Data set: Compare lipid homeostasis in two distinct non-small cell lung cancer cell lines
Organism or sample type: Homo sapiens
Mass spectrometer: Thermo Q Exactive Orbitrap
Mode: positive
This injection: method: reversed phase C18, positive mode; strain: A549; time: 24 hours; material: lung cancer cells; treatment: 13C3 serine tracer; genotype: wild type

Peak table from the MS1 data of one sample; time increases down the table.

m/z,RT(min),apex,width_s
680.3388,12.91,7.7e5,6
419.3146,12.91,5.7e5,25
1536.0940,12.91,5.5e5,6
391.2839,12.91,5.4e5,273
1492.1307,12.92,2.6e6,5
1514.1138,12.92,1.9e6,5
801.0665,12.92,1.3e6,7
613.5533,12.92,1.2e6,7
537.3935,12.92,7.1e5,5
304.2991,12.92,5.4e5,7
340.0040,12.92,5.3e5,8
371.3152,12.92,3.6e5,279
1534.1777,12.93,2.6e6,6
734.6046,12.93,1.6e6,7
1588.1584,12.93,7.4e5,12
323.3300,12.93,6.3e5,4
703.5740,12.93,4.8e5,14
841.5688,12.93,4.8e5,11
1578.1408,12.95,1.7e6,7
974.6027,12.95,1.4e6,8
200.8845,12.95,7.1e5,7
413.7842,12.95,6.5e5,7
200.8887,12.95,2.3e5,6
1598.2077,12.96,2.5e6,6
1152.7122,12.96,1.1e6,9
778.6528,12.96,6.1e5,7
802.0712,12.96,5.4e5,6
840.5501,12.96,5.4e5,7
738.5401,12.98,2.2e6,6
861.7029,12.98,1.8e6,7
1204.4039,12.98,1.4e6,5
339.2887,12.98,8.5e5,6
849.6224,12.98,6.4e5,23
682.6534,12.98,5.8e5,177
708.6089,12.98,4.6e5,13
1206.4067,12.98,4.5e5,6
655.5641,12.98,4.3e5,8
1194.8743,12.98,4.1e5,5
200.2424,12.98,3.5e5,6
641.5973,12.99,2.6e6,7
821.5747,12.99,6.8e5,3
787.5221,12.99,4.2e5,25
307.2111,12.99,3.0e5,5
767.5429,12.99,2.8e5,22
473.3990,12.99,2.5e5,6
783.6351,13.00,8.8e5,7
663.5782,13.00,8.2e5,6
915.6550,13.00,5.3e5,4
568.3341,13.00,4.9e5,8
360.1496,13.00,4.3e5,108
848.4900,13.00,4.1e5,5
333.3340,13.00,2.4e5,11
311.2575,13.02,9.4e5,16
812.5436,13.02,8.9e5,26
780.6332,13.02,3.6e5,10
875.5098,13.02,3.5e5,5
756.5489,13.02,3.0e5,12
834.5258,13.02,3.0e5,16
835.5256,13.02,3.0e5,17
546.4879,13.02,2.7e5,28
631.5655,13.03,1.4e6,9
782.6008,13.03,1.2e6,8
567.4979,13.03,3.9e5,11
814.0743,13.03,3.6e5,4
845.6208,13.03,3.6e5,7
1604.1556,13.03,3.4e5,4
824.5547,13.03,2.7e5,3
866.5853,13.03,2.6e5,5
493.4274,13.03,1.9e5,7
824.1077,13.05,8.1e5,6
926.5164,13.05,3.5e5,5
476.4019,13.05,2.9e5,246
1000.6199,13.05,2.8e5,9
458.3911,13.05,2.4e5,24
816.5527,13.06,2.3e6,11
832.6941,13.06,9.6e5,13
833.7001,13.06,8.9e5,8
821.5934,13.06,4.9e5,6
752.6372,13.06,4.9e5,6
855.6824,13.06,3.6e5,5
703.5747,13.06,2.9e5,4
745.6748,13.06,1.8e5,5
918.6163,13.07,1.9e6,9
852.5875,13.07,1.2e6,9
873.6786,13.07,9.8e5,8
806.5665,13.07,8.2e5,8
844.6174,13.07,6.6e5,8
813.5430,13.07,6.2e5,32
828.6540,13.07,3.6e5,4
397.3104,13.07,3.6e5,29
764.5587,13.07,3.4e5,16
854.6752,13.07,3.3e5,16
887.7205,13.07,2.8e5,8
226.0421,13.07,2.6e5,23
850.6730,13.07,2.4e5,6
848.8334,13.07,2.2e5,17
854.8520,13.07,2.2e5,12
894.5714,13.09,2.5e6,9
921.5915,13.09,1.2e6,9
742.5741,13.09,1.2e6,17
884.6147,13.09,5.2e5,7
472.4068,13.09,4.6e5,38
839.5544,13.09,4.0e5,30
881.7552,13.09,3.3e5,16
371.1622,13.09,2.9e5,8
837.1152,13.09,2.7e5,5
325.3096,13.09,2.0e5,13
954.5330,13.09,1.8e5,4
313.2731,13.10,2.3e6,11
809.6493,13.10,1.1e6,8
783.6042,13.10,4.4e5,9
605.4536,13.10,3.6e5,9
614.5586,13.10,2.1e5,6
798.5383,13.12,2.2e6,9
499.4353,13.12,1.6e6,65
658.5400,13.12,1.3e6,7
663.4952,13.12,1.3e6,6
795.6334,13.12,9.9e5,7
837.5342,13.12,6.5e5,30
790.6761,13.12,5.1e5,6
591.4866,13.12,4.2e5,12
604.5352,13.12,2.6e5,20
869.6036,13.12,2.3e5,10
1467.0725,13.12,2.3e5,10
746.5097,13.12,2.2e5,25
625.5764,13.12,2.2e5,28
720.5495,13.12,2.1e5,11
917.8676,13.12,2.0e5,6
857.5014,13.12,2.0e5,3
886.6289,13.13,2.0e6,9
743.5767,13.13,6.8e5,15
828.6388,13.13,3.6e5,5
857.8643,13.13,3.1e5,31
859.8707,13.13,2.8e5,26
607.5653,13.13,1.8e5,16
831.6884,13.15,2.0e6,20
822.5402,13.15,1.2e6,7
861.8769,13.15,2.7e5,17
637.5545,13.15,2.3e5,4
882.7534,13.15,2.3e5,24
853.6704,13.16,6.5e5,19
500.4382,13.16,6.4e5,33
880.4964,13.16,2.4e5,3
620.5972,13.17,8.0e5,6
1294.3642,13.17,5.8e5,4
874.6299,13.17,3.0e5,11
875.6446,13.17,2.3e5,32
852.6472,13.19,8.1e5,8
1174.7803,13.19,4.1e5,3
1202.3367,13.19,2.6e5,10
641.3017,13.19,2.6e5,13
1152.7976,13.19,2.2e5,4
593.5137,13.19,2.2e5,10
845.8224,13.19,2.1e5,28
726.5407,13.20,2.5e6,7
748.5238,13.20,6.6e5,7
779.6565,13.20,4.7e5,7
576.5063,13.20,4.3e5,14
879.6091,13.20,3.2e5,10
1203.3369,13.20,3.2e5,13
951.8109,13.20,2.5e5,21
872.6157,13.20,1.9e5,7
489.4147,13.22,1.6e6,62
828.5812,13.22,3.2e5,12
563.5397,13.22,3.1e5,4
851.8435,13.22,2.7e5,18
849.8365,13.22,2.7e5,21
617.5050,13.22,2.5e5,9
511.3970,13.23,1.3e6,24
639.4959,13.23,1.2e6,6
634.5405,13.23,1.0e6,5
667.6144,13.23,9.1e5,16
848.7694,13.23,3.8e5,28
848.5556,13.23,3.4e5,6
859.6658,13.23,3.1e5,12
532.4647,13.23,2.0e5,10
746.6057,13.25,2.4e6,11
537.4876,13.25,1.1e6,7
577.4802,13.25,7.9e5,7
839.6914,13.25,5.2e5,10
572.5242,13.25,3.2e5,5
517.4459,13.26,1.7e6,64
728.5565,13.26,1.5e6,8
844.5822,13.26,1.0e6,9
791.5618,13.26,1.0e6,68
914.6614,13.26,4.2e5,23
786.6376,13.26,3.1e5,10
521.5289,13.26,2.8e5,11
821.6220,13.26,2.8e5,3
371.1622,13.26,2.7e5,16
866.5650,13.26,2.6e5,9
340.2925,13.26,2.2e5,14
948.8014,13.26,2.2e5,16
619.5647,13.26,2.1e5,3
648.6201,13.26,2.1e5,10
615.4958,13.28,2.5e6,12
851.6649,13.28,1.8e6,11
684.5564,13.28,6.9e5,7
689.5109,13.28,5.3e5,7
531.4620,13.28,4.6e5,26
